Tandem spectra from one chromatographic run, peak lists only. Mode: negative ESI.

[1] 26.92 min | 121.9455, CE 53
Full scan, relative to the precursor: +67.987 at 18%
'61.9884' '100'; '63.9930' '5'; '81.9972' '4'; '91.9914' '10'; '93.0603' '5'.

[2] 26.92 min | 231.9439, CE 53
'53.7928' '3'; '60.6507' '3'; '61.9884' '100'; '71.7945' '3'; '75.8210' '3'; '99.9273' '12'; '141.2883' '4'; '146.9680' '6'; '206.3231' '4'.

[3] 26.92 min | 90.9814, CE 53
'57.1181' '99'; '58.4380' '93'; '67.3816' '91'; '78.7485' '100'.

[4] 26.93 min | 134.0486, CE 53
'77.9949' '24'; '91.9899' '38'; '107.0373' '61'; '134.0489' '100'.

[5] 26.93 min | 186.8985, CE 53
'61.9883' '100'; '66.9383' '5'; '75.0064' '5'; '91.9899' '7'; '122.8957' '48'.

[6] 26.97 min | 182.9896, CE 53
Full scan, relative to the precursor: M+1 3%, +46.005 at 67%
'68.9958' '100'; '112.9870' '25'.

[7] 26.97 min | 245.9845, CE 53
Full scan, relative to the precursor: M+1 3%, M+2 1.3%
'61.9883' '100'; '68.9959' '1'; '91.9915' '2'; '108.9140' '1'.

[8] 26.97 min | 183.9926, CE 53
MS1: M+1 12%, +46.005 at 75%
'50.9431' '5'; '56.9571' '4'; '57.9759' '15'; '68.9958' '100'; '69.9992' '57'; '112.9877' '9'; '113.9907' '20'.

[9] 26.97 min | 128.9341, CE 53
'60.3092' '17'; '73.2116' '19'; '77.9591' '18'; '84.9435' '100'; '86.5154' '19'; '87.2550' '18'; '91.9916' '39'; '111.1861' '17'.

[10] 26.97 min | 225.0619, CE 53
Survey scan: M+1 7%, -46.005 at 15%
'61.9884' '100'; '87.9259' '88'; '91.9925' '33'; '104.9291' '95'; '115.8461' '35'; '131.1359' '34'; '163.1402' '40'; '207.2291' '35'.

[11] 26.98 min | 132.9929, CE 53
'68.9957' '100'; '71.0140' '26'; '112.9869' '14'; '115.0049' '21'.

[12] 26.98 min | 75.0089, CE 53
'55.9060' '12'; '71.0504' '13'; '72.6309' '14'; '75.0091' '100'.

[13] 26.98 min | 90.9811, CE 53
'56.9598' '95'; '58.4437' '88'; '59.8328' '87'; '64.2060' '98'; '79.2031' '100'.

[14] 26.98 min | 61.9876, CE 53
'61.9883' '100'.

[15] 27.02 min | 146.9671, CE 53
'61.9883' '100'.

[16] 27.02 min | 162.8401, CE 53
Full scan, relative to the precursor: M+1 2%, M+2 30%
'61.9883' '24'; '89.0470' '2'; '162.8403' '100'.

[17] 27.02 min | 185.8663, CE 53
'57.9756' '11'; '61.9883' '100'; '75.9665' '6'; '91.9913' '16'; '139.8741' '58'; '147.1054' '6'; '157.8846' '35'; '185.8666' '12'.

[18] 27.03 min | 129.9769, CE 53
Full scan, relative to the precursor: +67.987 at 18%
'61.9883' '100'; '64.9936' '3'; '88.0413' '3'; '91.9916' '6'.

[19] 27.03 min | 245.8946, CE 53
'61.9883' '100'; '71.8801' '1'; '83.0704' '1'; '91.9896' '2'; '134.9049' '1'.

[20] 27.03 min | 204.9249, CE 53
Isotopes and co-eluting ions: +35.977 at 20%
'51.9819' '6'; '54.0037' '6'; '61.9883' '100'; '63.0867' '7'; '91.9884' '8'; '92.8986' '7'; '108.9045' '7'.

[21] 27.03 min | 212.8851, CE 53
'61.9883' '84'; '67.0835' '12'; '91.9885' '19'; '91.9934' '16'; '109.9794' '11'; '120.9003' '100'; '184.9047' '14'.

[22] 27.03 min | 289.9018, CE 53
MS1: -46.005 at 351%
'61.9883' '100'; '64.8864' '10'; '65.0685' '11'; '88.9105' '12'; '91.9922' '32'; '211.7564' '15'; '272.9082' '15'.

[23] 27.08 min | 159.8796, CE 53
'60.9891' '9'; '61.9883' '50'; '133.0773' '10'; '141.8693' '100'; '159.8803' '87'.

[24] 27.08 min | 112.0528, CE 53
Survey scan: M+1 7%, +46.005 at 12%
'56.8069' '7'; '76.9957' '9'; '84.5007' '7'; '91.9901' '10'; '112.0531' '100'.

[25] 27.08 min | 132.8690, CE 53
'59.0580' '9'; '68.9959' '100'; '71.0143' '15'; '112.9878' '17'; '115.0055' '22'; '132.8693' '85'.

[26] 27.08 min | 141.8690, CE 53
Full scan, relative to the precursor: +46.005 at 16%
'55.2572' '80'; '73.8305' '89'; '91.6808' '92'; '120.7948' '100'.

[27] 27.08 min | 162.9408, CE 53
'61.9883' '100'; '91.9893' '7'; '91.9942' '8'; '98.0148' '7'; '104.9547' '6'.

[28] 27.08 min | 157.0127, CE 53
'51.2893' '26'; '54.7442' '24'; '81.3565' '28'; '85.4191' '29'; '89.0254' '100'; '91.9926' '46'; '98.8212' '29'; '101.5422' '27'; '110.8759' '34'; '119.3767' '28'.

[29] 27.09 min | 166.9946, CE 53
'61.9527' '26'; '68.9960' '100'; '81.5490' '31'; '91.9920' '33'; '128.7043' '32'; '160.5029' '31'.

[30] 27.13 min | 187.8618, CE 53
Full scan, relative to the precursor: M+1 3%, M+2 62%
'61.9884' '100'; '141.8695' '66'; '159.8801' '41'; '187.8625' '7'.

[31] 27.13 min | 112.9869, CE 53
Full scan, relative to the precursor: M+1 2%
'68.9959' '100'; '112.9871' '3'.

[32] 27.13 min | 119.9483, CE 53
'61.9883' '100'; '87.0482' '1'; '91.9884' '2'; '91.9930' '2'.

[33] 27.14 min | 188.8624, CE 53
'61.9884' '100'; '64.9439' '8'; '124.8928' '10'; '126.8315' '8'; '142.8697' '27'; '160.8804' '26'; '176.8367' '10'.

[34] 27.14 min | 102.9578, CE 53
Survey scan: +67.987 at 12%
'56.9917' '56'; '61.9459' '63'; '61.9885' '100'; '91.9905' '79'.

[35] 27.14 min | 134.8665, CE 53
'65.0145' '50'; '66.0098' '16'; '89.0252' '12'; '92.0262' '99'; '134.8668' '100'.

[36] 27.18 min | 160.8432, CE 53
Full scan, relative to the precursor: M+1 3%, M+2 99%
'66.8833' '2'; '101.9671' '2'; '140.1438' '2'; '160.8433' '100'.

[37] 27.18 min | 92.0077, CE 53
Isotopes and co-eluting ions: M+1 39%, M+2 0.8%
'76.6616' '100'.

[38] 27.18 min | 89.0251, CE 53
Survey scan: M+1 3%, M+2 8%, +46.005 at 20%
'51.2010' '2'; '62.5967' '3'; '70.4113' '3'; '89.0252' '100'.

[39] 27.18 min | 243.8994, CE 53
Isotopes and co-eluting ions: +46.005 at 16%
'52.0594' '3'; '61.9883' '100'; '89.9268' '6'; '91.9889' '5'; '108.9151' '3'; '155.1379' '3'.

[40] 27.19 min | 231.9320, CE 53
'61.9883' '100'; '99.9270' '10'; '146.9666' '5'; '149.1234' '3'.

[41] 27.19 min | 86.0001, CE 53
'51.2727' '13'; '61.9925' '13'; '86.0000' '100'.

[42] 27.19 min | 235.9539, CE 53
'54.8886' '4'; '55.2526' '4'; '61.9883' '100'; '66.7570' '5'; '76.6147' '6'; '91.9925' '5'; '110.7050' '5'; '112.6086' '5'; '146.1983' '5'; '164.2063' '6'.

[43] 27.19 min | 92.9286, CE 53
'52.0746' '61'; '65.0145' '100'; '92.9287' '72'.

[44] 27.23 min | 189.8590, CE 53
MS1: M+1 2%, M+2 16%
'61.9884' '100'; '63.9928' '1'; '143.8665' '58'; '161.8770' '43'; '189.8595' '7'.

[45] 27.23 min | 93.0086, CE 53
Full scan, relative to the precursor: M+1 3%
'52.3802' '42'; '52.5131' '40'; '59.4897' '42'; '64.7601' '43'; '78.4761' '46'; '78.5262' '43'; '80.6401' '47'; '93.0107' '100'.

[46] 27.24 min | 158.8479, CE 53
'59.4319' '32'; '61.3017' '34'; '68.9958' '36'; '69.3330' '30'; '78.5109' '32'; '80.2241' '34'; '96.8733' '32'; '124.2036' '34'; '135.2558' '43'; '158.8479' '100'.

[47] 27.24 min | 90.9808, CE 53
'52.4244' '82'; '52.4940' '90'; '52.7177' '86'; '53.8694' '100'; '57.4740' '96'.

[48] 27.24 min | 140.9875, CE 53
'65.5631' '78'; '85.8566' '70'; '91.9928' '100'; '96.5474' '75'; '99.0952' '75'; '104.7743' '78'; '133.2812' '81'.

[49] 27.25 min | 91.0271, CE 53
'64.2000' '100'; '79.2112' '79'.

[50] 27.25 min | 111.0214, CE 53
'51.6744' '37'; '78.9595' '100'; '83.4959' '35'; '86.7117' '41'; '102.3944' '36'; '111.0215' '48'.

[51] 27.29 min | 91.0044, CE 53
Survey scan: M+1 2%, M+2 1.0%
'71.4659' '89'; '84.4360' '95'; '86.7202' '100'.

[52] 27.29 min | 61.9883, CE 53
'61.9883' '100'.

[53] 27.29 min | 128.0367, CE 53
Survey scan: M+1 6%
'53.4570' '7'; '54.8016' '8'; '55.6564' '7'; '56.3368' '9'; '70.0843' '10'; '91.9905' '10'; '128.0365' '100'.

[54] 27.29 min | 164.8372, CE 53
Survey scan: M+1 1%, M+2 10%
'61.9883' '7'; '80.9462' '9'; '91.9901' '12'; '142.1127' '9'; '164.8374' '100'.

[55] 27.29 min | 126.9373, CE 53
'50.1648' '10'; '70.8549' '11'; '73.7446' '11'; '82.9466' '100'.

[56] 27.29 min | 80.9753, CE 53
'59.3575' '74'; '66.4517' '76'; '70.9712' '91'; '75.1529' '90'; '78.2737' '100'.

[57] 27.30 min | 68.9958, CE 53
'50.5365' '92'; '57.4775' '92'; '59.1376' '100'.

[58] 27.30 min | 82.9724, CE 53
'51.1110' '100'; '52.5170' '98'.

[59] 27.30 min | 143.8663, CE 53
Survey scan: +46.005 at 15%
'51.9794' '55'; '58.2184' '56'; '60.7673' '55'; '77.3184' '54'; '89.2113' '62'; '91.9879' '75'; '91.9933' '100'.

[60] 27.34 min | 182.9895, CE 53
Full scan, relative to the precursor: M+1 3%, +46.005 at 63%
'68.9958' '100'; '112.9871' '26'.

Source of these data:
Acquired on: Thermo Q Exactive Orbitrap
Sample: run type: pooled QC; chromatography: HILIC; Merck SeQuant ZIC-HILIC (150 x 2.1 mm, 5 µm); sample source: Quality Control; treatment group: Quality Control
Title: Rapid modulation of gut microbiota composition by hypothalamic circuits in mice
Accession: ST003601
